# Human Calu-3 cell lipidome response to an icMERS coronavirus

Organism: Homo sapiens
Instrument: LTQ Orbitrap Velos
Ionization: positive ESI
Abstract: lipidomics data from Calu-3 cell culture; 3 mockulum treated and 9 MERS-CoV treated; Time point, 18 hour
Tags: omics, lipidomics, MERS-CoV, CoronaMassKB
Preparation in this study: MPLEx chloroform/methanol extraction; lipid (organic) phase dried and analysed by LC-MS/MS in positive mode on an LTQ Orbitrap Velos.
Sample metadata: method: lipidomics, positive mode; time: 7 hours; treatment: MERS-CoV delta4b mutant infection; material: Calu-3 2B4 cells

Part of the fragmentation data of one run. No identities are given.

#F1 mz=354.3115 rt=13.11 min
318.296 ... 100 | 103.019 ... 39 | 175.130 ... 20 | 319.235 ... 16 | 336.380 ... 14 | 296.307 ... 13 | 337.344 ... 9 | 267.234 ... 9 | 285.114 ... 7 | 154.160 ... 7.

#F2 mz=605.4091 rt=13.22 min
547.448 ... 100 | 546.393 ... 23 | 265.302 ... 7 | 587.568 ... 5 | 588.586 ... 5 | 267.221 ... 4 | 509.495 ... 3 | 548.070 ... 2 | 531.593 ... 2 | 247.178 ... 1.

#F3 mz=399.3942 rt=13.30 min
199.073 ... 100 | 143.010 ... 28 | 101.096 ... 19 | 98.984 ... 17 | 299.161 ... 12 | 125.000 ... 10 | 200.202 ... 5 | 243.101 ... 3 | 252.115 ... 2 | 294.322 ... 2.

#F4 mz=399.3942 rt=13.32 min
299.148 ... 100 | 200.136 ... 16 | 198.990 ... 16 | 300.196 ... 3 | 255.129 ... 2 | 381.227 ... 2 | 225.017 ... 1.

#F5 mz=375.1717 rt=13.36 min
319.110 ... 100 | 375.173 ... 59 | 263.047 ... 46.

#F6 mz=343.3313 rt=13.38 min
341.226 ... 100 | 105.034 ... 19 | 192.136 ... 13 | 232.130 ... 12 | 101.948 ... 8 | 145.961 ... 8 | 209.244 ... 7 | 99.139 ... 7.

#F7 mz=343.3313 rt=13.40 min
280.286 ... 100 | 325.354 ... 21 | 223.148 ... 9 | 327.300 ... 5 | 307.314 ... 5 | 301.244 ... 4 | 205.089 ... 4 | 306.335 ... 4 | 271.274 ... 3 | 326.241 ... 3.

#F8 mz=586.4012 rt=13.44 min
569.400 ... 100 | 419.321 ... 69 | 487.280 ... 51 | 475.363 ... 48 | 568.426 ... 40 | 387.385 ... 26 | 523.566 ... 26 | 526.482 ... 25 | 551.613 ... 21 | 528.439 ... 15.

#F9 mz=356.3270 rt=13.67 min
338.302 ... 100 | 320.291 ... 37 | 313.216 ... 27 | 256.299 ... 27 | 281.240 ... 19 | 268.082 ... 16 | 139.096 ... 16 | 227.045 ... 16 | 257.238 ... 14 | 311.316 ... 14.

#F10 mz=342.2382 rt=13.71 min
342.242 ... 100 | 340.342 ... 33 | 324.321 ... 30 | 325.395 ... 9 | 306.343 ... 4 | 297.271 ... 4 | 281.305 ... 3 | 296.290 ... 3 | 320.776 ... 2 | 318.168 ... 2.

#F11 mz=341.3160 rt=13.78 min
324.228 ... 100 | 105.033 ... 85 | 128.954 ... 84 | 318.241 ... 79 | 221.095 ... 63 | 299.261 ... 41 | 251.166 ... 36 | 269.174 ... 32 | 263.237 ... 20 | 109.102 ... 20.

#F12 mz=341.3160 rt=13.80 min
296.311 ... 100 | 324.247 ... 54 | 323.267 ... 44 | 299.333 ... 29 | 221.115 ... 20 | 281.202 ... 20 | 283.248 ... 7 | 251.249 ... 7 | 310.370 ... 7 | 278.187 ... 6.

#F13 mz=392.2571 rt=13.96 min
308.187 ... 100 | 307.185 ... 52 | 306.182 ... 18 | 374.244 ... 5 | 309.170 ... 2 | 290.185 ... 2 | 364.247 ... 2 | 222.123 ... 2 | 223.125 ... 2 | 146.975 ... 1.

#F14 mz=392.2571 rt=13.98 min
374.309 ... 100 | 308.222 ... 42 | 307.216 ... 13 | 290.215 ... 11 | 306.231 ... 4 | 309.196 ... 4 | 289.208 ... 3 | 364.287 ... 2 | 375.298 ... 1.

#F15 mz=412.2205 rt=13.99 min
355.150 ... 100 | 356.158 ... 55 | 412.221 ... 19 | 313.152 ... 17 | 257.090 ... 6 | 298.080 ... 4 | 271.093 ... 3 | 328.163 ... 3 | 369.217 ... 2.

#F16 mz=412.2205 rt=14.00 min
356.156 ... 100 | 355.190 ... 38 | 369.206 ... 13 | 313.251 ... 10 | 357.251 ... 9 | 394.303 ... 4 | 395.427 ... 4 | 328.216 ... 2 | 349.361 ... 1 | 367.371 ... 1.

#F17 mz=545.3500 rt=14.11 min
527.352 ... 100 | 484.288 ... 65 | 485.430 ... 63 | 405.062 ... 37 | 207.945 ... 35 | 459.518 ... 33 | 369.218 ... 33 | 376.280 ... 28 | 407.192 ... 27 | 536.451 ... 24.

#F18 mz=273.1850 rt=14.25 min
255.236 ... 100 | 217.157 ... 24 | 273.189 ... 18 | 149.092 ... 12 | 256.202 ... 10 | 173.132 ... 8 | 213.088 ... 7 | 229.227 ... 6 | 245.278 ... 6 | 187.225 ... 5.

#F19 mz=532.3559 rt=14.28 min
375.172 ... 100 | 431.234 ... 73 | 487.297 ... 27 | 532.357 ... 6 | 319.110 ... 4 | 371.163 ... 2 | 128.954 ... 2 | 214.049 ... 2 | 328.690 ... 2 | 143.116 ... 1.

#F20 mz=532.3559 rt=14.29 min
487.288 ... 100 | 431.246 ... 25 | 515.370 ... 11 | 375.261 ... 2 | 514.140 ... 2 | 473.148 ... 2 | 488.465 ... 1.

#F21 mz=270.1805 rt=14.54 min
252.230 ... 100 | 253.243 ... 87 | 235.192 ... 74 | 217.252 ... 20 | 127.063 ... 15 | 242.292 ... 9 | 165.102 ... 8 | 225.195 ... 8 | 151.174 ... 7 | 167.037 ... 6.

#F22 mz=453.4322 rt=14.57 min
227.163 ... 100 | 226.153 ... 67 | 228.178 ... 56 | 435.356 ... 19 | 436.400 ... 15 | 312.344 ... 12 | 371.270 ... 5 | 393.297 ... 5 | 210.208 ... 4 | 365.410 ... 3.

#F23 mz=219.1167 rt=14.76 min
90.981 ... 100 | 201.179 ... 81 | 141.091 ... 65 | 163.099 ... 21 | 135.023 ... 18 | 177.153 ... 17 | 191.203 ... 15 | 123.106 ... 14 | 149.136 ... 13 | 97.096 ... 12.

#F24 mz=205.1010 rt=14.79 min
135.028 ... 100 | 163.118 ... 47 | 187.227 ... 37 | 121.109 ... 36 | 198.149 ... 26 | 188.101 ... 15 | 202.106 ... 14 | 176.998 ... 14 | 93.085 ... 14 | 159.143 ... 12.

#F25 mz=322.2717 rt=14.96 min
305.291 ... 100 | 304.262 ... 72 | 198.153 ... 9 | 224.196 ... 9 | 264.123 ... 8 | 245.198 ... 7 | 175.183 ... 7 | 149.093 ... 7 | 262.883 ... 6 | 290.264 ... 6.

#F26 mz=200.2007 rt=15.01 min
200.201 ... 100 | 102.091 ... 1.

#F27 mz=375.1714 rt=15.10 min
319.109 ... 100 | 375.172 ... 96 | 263.047 ... 26.

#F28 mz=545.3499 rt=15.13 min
184.073 ... 100 | 185.077 ... 19 | 266.136 ... 12 | 545.344 ... 7 | 181.940 ... 6 | 322.804 ... 5 | 405.111 ... 5 | 322.931 ... 5 | 370.804 ... 4 | 536.406 ... 4.

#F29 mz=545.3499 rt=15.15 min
527.450 ... 100 | 184.066 ... 88 | 526.490 ... 30 | 185.147 ... 25 | 485.450 ... 15 | 528.660 ... 14 | 124.982 ... 11 | 266.164 ... 11 | 487.190 ... 10 | 460.315 ... 9.

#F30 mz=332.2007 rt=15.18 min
128.953 ... 100 | 166.986 ... 73 | 274.909 ... 47 | 290.928 ... 45 | 284.152 ... 40 | 203.036 ... 38.

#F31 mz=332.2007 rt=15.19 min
315.212 ... 100 | 314.349 ... 58 | 290.359 ... 27 | 123.122 ... 25 | 287.141 ... 21 | 297.329 ... 19 | 219.142 ... 19 | 276.216 ... 18 | 259.260 ... 18 | 286.163 ... 18.

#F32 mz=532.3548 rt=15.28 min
375.172 ... 100 | 431.235 ... 86 | 487.298 ... 31 | 532.355 ... 7 | 319.109 ... 4.

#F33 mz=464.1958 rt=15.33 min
447.176 ... 100 | 408.148 ... 15 | 445.777 ... 5 | 407.263 ... 3 | 379.123 ... 2 | 404.215 ... 2 | 405.344 ... 2 | 419.388 ... 2 | 256.744 ... 1 | 409.287 ... 1.

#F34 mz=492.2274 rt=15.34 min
447.170 ... 100 | 391.107 ... 98 | 335.044 ... 18 | 161.036 ... 14 | 259.014 ... 4 | 179.047 ... 3 | 241.062 ... 1 | 269.189 ... 1.

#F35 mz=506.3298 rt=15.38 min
433.241 ... 100 | 377.178 ... 82 | 376.176 ... 52 | 489.304 ... 49 | 432.238 ... 28 | 375.174 ... 4 | 370.929 ... 3 | 128.954 ... 3 | 409.279 ... 3 | 402.330 ... 3.

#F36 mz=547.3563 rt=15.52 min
530.444 ... 100 | 487.347 ... 98 | 505.348 ... 21 | 529.398 ... 20 | 207.998 ... 11 | 488.281 ... 10 | 460.348 ... 7 | 404.324 ... 4 | 504.328 ... 3 | 511.487 ... 3.

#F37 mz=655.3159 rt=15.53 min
599.254 ... 100 | 543.191 ... 95 | 369.183 ... 41 | 655.316 ... 34 | 313.120 ... 24 | 487.129 ... 11 | 283.110 ... 8 | 181.026 ... 7 | 227.047 ... 3 | 231.078 ... 2.

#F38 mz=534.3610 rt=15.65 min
433.241 ... 100 | 377.178 ... 96 | 376.175 ... 70 | 432.238 ... 47 | 489.304 ... 45 | 375.172 ... 16 | 534.357 ... 12 | 488.299 ... 8 | 431.233 ... 4 | 321.113 ... 3.

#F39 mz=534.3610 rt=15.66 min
489.388 ... 100 | 488.424 ... 20 | 433.308 ... 19 | 432.317 ... 9 | 487.506 ... 2 | 431.346 ... 1 | 377.219 ... 1.

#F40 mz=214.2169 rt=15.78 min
88.043 ... 100 | 102.122 ... 61 | 158.065 ... 58 | 150.168 ... 22 | 156.192 ... 19 | 196.231 ... 18 | 109.144 ... 17 | 140.187 ... 15 | 140.955 ... 11 | 55.077 ... 10.

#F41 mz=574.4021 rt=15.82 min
389.295 ... 100 | 487.275 ... 80 | 530.147 ... 35 | 529.418 ... 35 | 431.386 ... 30 | 556.565 ... 28 | 557.363 ... 23 | 433.678 ... 14 | 488.178 ... 14 | 448.307 ... 13.

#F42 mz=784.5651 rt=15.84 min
298.250 ... 100 | 766.548 ... 53 | 728.562 ... 46 | 487.419 ... 18 | 280.252 ... 13 | 263.200 ... 8 | 281.235 ... 6 | 767.496 ... 5 | 765.309 ... 3 | 697.349 ... 3.

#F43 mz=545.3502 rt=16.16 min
184.073 ... 100 | 104.107 ... 32 | 185.077 ... 20 | 527.332 ... 6 | 105.110 ... 3 | 165.845 ... 2 | 462.941 ... 2 | 107.871 ... 2 | 273.954 ... 2 | 358.903 ... 2.

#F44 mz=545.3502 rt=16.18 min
485.263 ... 100 | 527.396 ... 80 | 183.971 ... 24 | 441.416 ... 10 | 528.379 ... 7 | 167.955 ... 7 | 459.269 ... 5 | 185.087 ... 5 | 207.962 ... 5 | 503.338 ... 4.

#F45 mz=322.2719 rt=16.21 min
304.254 ... 100 | 263.162 ... 16 | 238.244 ... 11 | 262.210 ... 9 | 277.277 ... 9 | 239.221 ... 9 | 280.000 ... 9 | 231.255 ... 9 | 264.182 ... 9 | 286.296 ... 8.

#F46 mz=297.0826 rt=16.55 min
281.052 ... 100 | 279.236 ... 79 | 219.162 ... 30 | 280.227 ... 22 | 261.280 ... 9 | 181.085 ... 6 | 265.315 ... 4 | 243.274 ... 4 | 225.212 ... 4 | 251.138 ... 4.

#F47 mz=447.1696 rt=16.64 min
391.115 ... 100 | 335.116 ... 85 | 279.071 ... 24 | 271.186 ... 19 | 258.975 ... 16 | 223.031 ... 9 | 429.323 ... 8 | 215.089 ... 7 | 431.134 ... 6 | 289.183 ... 6.

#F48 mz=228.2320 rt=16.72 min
211.105 ... 100 | 210.082 ... 55 | 193.139 ... 24 | 170.043 ... 19 | 144.161 ... 11 | 186.171 ... 11 | 114.033 ... 11 | 192.146 ... 9 | 175.039 ... 9 | 139.823 ... 6.

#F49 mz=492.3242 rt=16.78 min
475.353 ... 100 | 447.317 ... 35 | 195.026 ... 20 | 380.306 ... 17 | 474.416 ... 15 | 484.255 ... 10 | 436.305 ... 8 | 434.912 ... 4 | 271.241 ... 3 | 372.191 ... 3.

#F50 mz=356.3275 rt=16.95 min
320.247 ... 100 | 356.326 ... 52 | 339.283 ... 40 | 338.370 ... 37 | 301.166 ... 20 | 268.138 ... 18 | 256.193 ... 14 | 270.943 ... 14 | 312.926 ... 13 | 321.277 ... 12.

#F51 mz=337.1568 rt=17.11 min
337.156 ... 100 | 319.264 ... 12 | 135.080 ... 11 | 109.102 ... 11 | 161.133 ... 7 | 279.091 ... 7 | 244.973 ... 5 | 95.921 ... 5 | 222.928 ... 5.

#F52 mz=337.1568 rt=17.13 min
319.288 ... 100 | 279.205 ... 9 | 281.235 ... 8 | 301.330 ... 7 | 277.293 ... 7 | 249.210 ... 6 | 191.169 ... 6 | 195.250 ... 5 | 295.098 ... 5 | 203.248 ... 4.

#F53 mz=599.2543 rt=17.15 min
543.191 ... 100 | 313.120 ... 59 | 599.253 ... 34 | 487.129 ... 20 | 369.183 ... 18 | 283.110 ... 10 | 227.045 ... 5 | 181.027 ... 5 | 175.015 ... 4 | 257.055 ... 4.

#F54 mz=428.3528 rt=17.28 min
98.984 ... 100 | 341.019 ... 24 | 343.224 ... 18 | 359.032 ... 17 | 149.045 ... 16 | 208.955 ... 13 | 128.954 ... 10 | 249.974 ... 7 | 96.097 ... 7 | 329.179 ... 7.

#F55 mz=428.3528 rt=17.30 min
318.957 ... 100 | 341.137 ... 62 | 270.226 ... 33 | 269.253 ... 27 | 411.395 ... 27 | 410.454 ... 26 | 343.271 ... 26 | 368.244 ... 11 | 371.243 ... 11 | 369.273 ... 9.

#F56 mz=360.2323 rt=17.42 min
342.280 ... 100 | 343.276 ... 56 | 275.098 ... 28 | 301.039 ... 19 | 324.298 ... 16 | 305.257 ... 15 | 315.198 ... 15 | 303.326 ... 14 | 178.218 ... 13 | 328.227 ... 13.

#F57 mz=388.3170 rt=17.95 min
371.234 ... 100 | 370.415 ... 45 | 325.282 ... 19 | 371.844 ... 14 | 329.171 ... 13 | 328.197 ... 11 | 249.234 ... 8 | 332.318 ... 7 | 303.241 ... 7 | 149.123 ... 7.

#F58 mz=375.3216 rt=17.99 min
263.047 ... 100 | 319.109 ... 88 | 302.185 ... 56 | 293.187 ... 49 | 128.954 ... 30 | 292.202 ... 26 | 155.108 ... 16 | 109.101 ... 15 | 209.128 ... 13 | 172.135 ... 11.

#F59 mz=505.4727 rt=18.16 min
364.442 ... 100 | 278.309 ... 89 | 488.441 ... 63 | 487.428 ... 44 | 261.215 ... 25 | 505.470 ... 19 | 363.294 ... 9 | 445.385 ... 9 | 469.418 ... 8 | 419.992 ... 6.

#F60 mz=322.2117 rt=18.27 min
322.212 ... 100 | 263.236 ... 3 | 180.823 ... 1 | 304.265 ... 1 | 111.995 ... 1 | 139.044 ... 1.

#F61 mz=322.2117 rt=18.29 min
304.251 ... 100 | 305.366 ... 71 | 263.238 ... 37 | 177.215 ... 8 | 276.305 ... 8 | 290.271 ... 5 | 239.205 ... 5 | 207.165 ... 5 | 220.209 ... 5 | 211.013 ... 5.

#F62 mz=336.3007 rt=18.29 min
108.904 ... 100 | 282.114 ... 21 | 261.946 ... 20 | 269.822 ... 17 | 252.201 ... 16.

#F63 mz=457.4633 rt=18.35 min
229.236 ... 100 | 228.232 ... 54 | 230.239 ... 53 | 132.026 ... 6 | 390.755 ... 5 | 398.324 ... 5 | 264.851 ... 5 | 290.168 ... 5 | 437.355 ... 5 | 384.823 ... 5.

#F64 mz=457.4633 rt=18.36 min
229.208 ... 100 | 230.205 ... 58 | 228.219 ... 57 | 439.366 ... 1.

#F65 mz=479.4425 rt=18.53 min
252.163 ... 100 | 251.183 ... 99 | 461.372 ... 59 | 250.184 ... 45 | 420.352 ... 35 | 419.228 ... 15 | 462.424 ... 14 | 273.015 ... 12 | 405.298 ... 7 | 278.241 ... 6.

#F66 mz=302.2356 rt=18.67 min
285.318 ... 100 | 267.291 ... 31 | 284.306 ... 15 | 218.233 ... 13 | 201.164 ... 9 | 232.185 ... 4 | 149.095 ... 4 | 187.208 ... 3 | 242.209 ... 3 | 220.187 ... 3.

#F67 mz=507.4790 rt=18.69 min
393.679 ... 100 | 489.548 ... 72 | 394.396 ... 48 | 490.359 ... 44 | 447.359 ... 35 | 433.345 ... 22 | 477.752 ... 17 | 449.539 ... 16 | 422.377 ... 16 | 421.329 ... 15.

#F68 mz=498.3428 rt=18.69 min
184.073 ... 100 | 498.344 ... 72 | 104.107 ... 42 | 185.077 ... 38 | 186.078 ... 31 | 480.335 ... 15 | 105.110 ... 13 | 106.111 ... 2 | 259.112 ... 2 | 365.020 ... 2.

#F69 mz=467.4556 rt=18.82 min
240.194 ... 100 | 228.205 ... 91 | 449.486 ... 47 | 451.431 ... 15 | 431.433 ... 13 | 407.402 ... 10 | 450.391 ... 6 | 421.469 ... 6 | 335.316 ... 4 | 435.367 ... 4.

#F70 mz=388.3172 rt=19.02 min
370.458 ... 100 | 371.277 ... 82 | 343.309 ... 57 | 274.232 ... 22 | 325.248 ... 22 | 219.191 ... 19 | 217.169 ... 16 | 372.275 ... 16 | 330.228 ... 15 | 264.096 ... 15.

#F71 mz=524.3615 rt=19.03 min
184.074 ... 100 | 185.077 ... 39 | 186.078 ... 27 | 524.362 ... 4 | 506.352 ... 4 | 274.184 ... 3 | 273.180 ... 3 | 104.107 ... 2.

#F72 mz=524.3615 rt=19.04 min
506.470 ... 100 | 184.033 ... 68 | 185.018 ... 32 | 186.032 ... 19 | 273.266 ... 4 | 504.514 ... 4 | 507.442 ... 4 | 339.404 ... 3 | 124.935 ... 2 | 274.287 ... 2.

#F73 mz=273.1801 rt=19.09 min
255.229 ... 100 | 217.231 ... 36 | 231.295 ... 25 | 203.190 ... 24 | 227.263 ... 15 | 135.126 ... 15 | 147.043 ... 14 | 149.040 ... 14 | 256.319 ... 13 | 163.124 ... 11.

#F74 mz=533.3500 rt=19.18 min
488.390 ... 100 | 515.527 ... 92 | 525.034 ... 26 | 487.497 ... 24 | 413.389 ... 21 | 473.410 ... 18 | 445.517 ... 18 | 267.201 ... 17 | 432.240 ... 14 | 516.555 ... 13.

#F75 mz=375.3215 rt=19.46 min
188.204 ... 100 | 172.106 ... 92 | 357.419 ... 42 | 319.172 ... 38 | 216.159 ... 38 | 154.979 ... 36 | 217.209 ... 35 | 142.131 ... 32 | 135.044 ... 20 | 358.326 ... 20.

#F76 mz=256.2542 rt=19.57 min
239.190 ... 100 | 221.189 ... 56 | 238.211 ... 22 | 220.180 ... 15 | 219.257 ... 8 | 150.135 ... 3 | 143.120 ... 3 | 157.113 ... 3 | 151.101 ... 2 | 186.195 ... 2.

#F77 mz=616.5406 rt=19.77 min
503.488 ... 100 | 504.484 ... 55 | 502.478 ... 31 | 476.475 ... 25 | 477.465 ... 15 | 461.531 ... 10 | 475.443 ... 7 | 462.489 ... 5 | 140.064 ... 4 | 364.384 ... 3.

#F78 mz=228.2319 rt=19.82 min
102.101 ... 100 | 87.983 ... 79 | 114.053 ... 41 | 116.133 ... 41 | 130.148 ... 33 | 210.098 ... 32 | 128.148 ... 22 | 170.136 ... 18 | 193.223 ... 16 | 100.124 ... 15.

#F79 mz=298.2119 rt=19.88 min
298.212 ... 100 | 280.263 ... 2 | 97.101 ... 1 | 95.085 ... 1 | 133.101 ... 1 | 123.117 ... 1 | 245.226 ... 1 | 111.117 ... 1 | 263.238 ... 1.

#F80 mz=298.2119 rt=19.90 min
280.230 ... 100 | 281.304 ... 19 | 263.247 ... 8 | 253.267 ... 7 | 262.244 ... 7 | 245.227 ... 5 | 88.065 ... 3 | 180.160 ... 3 | 220.197 ... 3 | 238.040 ... 3.

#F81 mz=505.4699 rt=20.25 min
184.073 ... 100 | 446.272 ... 75 | 462.256 ... 75 | 128.954 ... 67 | 471.416 ... 46 | 264.225 ... 35 | 176.799 ... 30 | 446.210 ... 30 | 356.374 ... 29 | 407.115 ... 29.

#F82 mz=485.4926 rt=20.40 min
133.101 ... 100 | 91.054 ... 5 | 147.080 ... 2 | 105.070 ... 1.

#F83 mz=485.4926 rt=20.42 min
243.270 ... 100 | 132.998 ... 85 | 242.236 ... 47 | 244.247 ... 45 | 351.207 ... 30 | 333.184 ... 18 | 147.043 ... 14 | 467.385 ... 14 | 169.073 ... 11 | 187.096 ... 9.

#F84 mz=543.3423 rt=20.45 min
485.343 ... 100 | 525.410 ... 96 | 487.324 ... 88 | 534.963 ... 58 | 526.390 ... 45 | 483.252 ... 43 | 498.910 ... 29 | 469.486 ... 22 | 471.363 ... 21 | 281.233 ... 20.

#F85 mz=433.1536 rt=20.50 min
377.146 ... 100 | 335.217 ... 81 | 279.103 ... 26 | 321.062 ... 25 | 271.214 ... 11 | 215.116 ... 9 | 244.989 ... 8 | 223.058 ... 7 | 416.502 ... 4 | 334.368 ... 3.

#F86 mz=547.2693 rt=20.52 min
529.494 ... 100 | 491.213 ... 97 | 530.407 ... 46 | 528.503 ... 28 | 221.006 ... 27 | 293.246 ... 18 | 459.394 ... 14 | 164.885 ... 14 | 383.979 ... 14 | 489.472 ... 12.

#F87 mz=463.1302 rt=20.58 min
445.436 ... 100 | 446.220 ... 50 | 444.452 ... 29 | 420.364 ... 27 | 419.344 ... 24 | 405.378 ... 13 | 427.238 ... 10 | 341.347 ... 10 | 403.497 ... 10 | 333.227 ... 9.

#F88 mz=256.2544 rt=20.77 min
239.198 ... 100 | 221.188 ... 57 | 238.219 ... 11 | 219.175 ... 7 | 220.207 ... 6 | 150.079 ... 3 | 157.047 ... 2 | 202.183 ... 2 | 137.036 ... 2 | 200.212 ... 2.

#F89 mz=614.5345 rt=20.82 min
502.450 ... 100 | 475.419 ... 27 | 503.495 ... 15 | 460.513 ... 10 | 501.441 ... 8 | 597.518 ... 5 | 140.004 ... 4 | 476.430 ... 4 | 363.385 ... 3 | 599.620 ... 3.

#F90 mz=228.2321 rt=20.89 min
88.049 ... 100 | 102.138 ... 81 | 116.099 ... 76 | 211.115 ... 58 | 193.164 ... 47 | 172.153 ... 25 | 182.091 ... 23 | 144.184 ... 21 | 158.126 ... 17 | 100.095 ... 14.

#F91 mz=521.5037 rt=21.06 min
280.246 ... 100 | 242.228 ... 14 | 263.237 ... 11 | 504.551 ... 8 | 245.196 ... 5 | 503.565 ... 4 | 476.376 ... 2 | 461.461 ... 2 | 281.078 ... 2 | 184.067 ... 1.

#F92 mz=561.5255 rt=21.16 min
281.238 ... 100 | 282.241 ... 55 | 280.239 ... 53 | 264.207 ... 15 | 263.190 ... 10 | 265.249 ... 7 | 246.290 ... 6 | 245.184 ... 5 | 247.161 ... 4 | 544.555 ... 2.

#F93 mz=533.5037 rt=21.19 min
280.254 ... 100 | 254.210 ... 60 | 263.310 ... 10 | 516.524 ... 7 | 515.495 ... 6 | 474.349 ... 5 | 475.374 ... 4 | 245.288 ... 4 | 473.496 ... 3 | 459.425 ... 2.

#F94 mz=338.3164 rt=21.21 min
321.302 ... 100 | 303.376 ... 34 | 240.135 ... 29 | 296.191 ... 26 | 171.997 ... 26 | 282.179 ... 23 | 265.290 ... 16 | 331.916 ... 14 | 200.947 ... 13 | 285.284 ... 12.

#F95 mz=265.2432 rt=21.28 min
247.272 ... 100 | 246.268 ... 54 | 245.272 ... 11 | 150.135 ... 10 | 136.091 ... 10 | 149.115 ... 9 | 164.120 ... 9 | 165.128 ... 8 | 110.146 ... 8 | 124.079 ... 7.

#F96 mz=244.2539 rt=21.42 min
175.120 ... 100 | 161.038 ... 71 | 189.152 ... 55 | 147.093 ... 50 | 149.051 ... 47 | 163.074 ... 46 | 133.035 ... 33 | 121.010 ... 32 | 217.245 ... 21 | 203.244 ... 21.

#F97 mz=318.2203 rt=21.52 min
300.291 ... 100 | 282.281 ... 34.

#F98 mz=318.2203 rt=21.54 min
301.286 ... 100 | 286.359 ... 42 | 261.274 ... 37 | 259.184 ... 30 | 206.180 ... 15 | 147.181 ... 15 | 150.001 ... 13 | 255.230 ... 13 | 178.148 ... 12 | 174.168 ... 12.

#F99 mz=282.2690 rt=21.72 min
265.226 ... 100 | 247.223 ... 41 | 264.288 ... 19 | 246.233 ... 8 | 245.230 ... 4 | 226.180 ... 2 | 170.125 ... 2 | 163.096 ... 2 | 165.072 ... 2 | 185.144 ... 2.

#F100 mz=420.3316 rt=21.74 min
403.239 ... 100 | 171.063 ... 43 | 266.258 ... 31.
